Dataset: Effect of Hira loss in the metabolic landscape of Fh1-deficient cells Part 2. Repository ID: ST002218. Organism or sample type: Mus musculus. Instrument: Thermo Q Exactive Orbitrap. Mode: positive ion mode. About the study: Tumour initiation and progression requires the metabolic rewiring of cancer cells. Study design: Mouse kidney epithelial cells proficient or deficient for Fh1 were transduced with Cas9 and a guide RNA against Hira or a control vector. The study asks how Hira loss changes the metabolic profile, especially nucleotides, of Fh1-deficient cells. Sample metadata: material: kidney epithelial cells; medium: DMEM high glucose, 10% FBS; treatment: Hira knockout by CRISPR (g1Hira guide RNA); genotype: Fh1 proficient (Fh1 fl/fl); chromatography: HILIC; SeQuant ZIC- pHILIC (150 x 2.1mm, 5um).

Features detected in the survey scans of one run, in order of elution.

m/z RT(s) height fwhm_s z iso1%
162.105 447 1.4e5 7 - -
288.225 447 1.4e5 9 - -
154.086 447 1.3e5 32 - -
179.128 447 1.3e5 4 - -
128.107 447 1.2e5 14 - -
194.098 447 1.1e5 10 - -
98.984 448 7.0e5 10 - -
228.123 448 4.4e5 55 - -
136.062 448 3.2e5 12 - -
145.049 448 3.1e5 19 - -
437.133 448 2.9e5 24 - -
213.121 448 2.7e5 53 - -
172.097 448 2.0e5 48 - -
275.103 448 2.0e5 31 - -
162.119 448 1.8e5 10 - -
329.159 448 1.3e5 7 - -
361.222 448 1.2e5 56 - -
353.207 448 1.2e5 10 - -
521.336 448 1.1e5 16 - -
212.084 449 9.2e5 33 - -
420.213 449 2.4e5 19 1 33
127.039 449 2.1e5 17 - -
126.091 449 1.1e5 6 - -
163.110 449 1.0e5 22 - -
153.091 449 9.7e4 12 - -
223.096 449 9.3e4 11 - -
182.088 451 4.7e5 11 - -
393.169 451 4.6e5 22 1 24
365.207 451 3.1e5 50 - -
162.105 451 2.3e5 16 - -
212.112 451 1.7e5 30 - -
209.069 451 1.6e5 29 - -
183.101 451 1.5e5 19 - -
168.069 451 1.5e5 29 - -
215.076 451 1.3e5 20 - -
421.200 451 1.3e5 9 - -
118.065 452 6.1e5 14 - -
369.213 452 1.5e5 26 - -
167.059 452 1.3e5 9 - -
165.062 452 1.2e5 10 - -
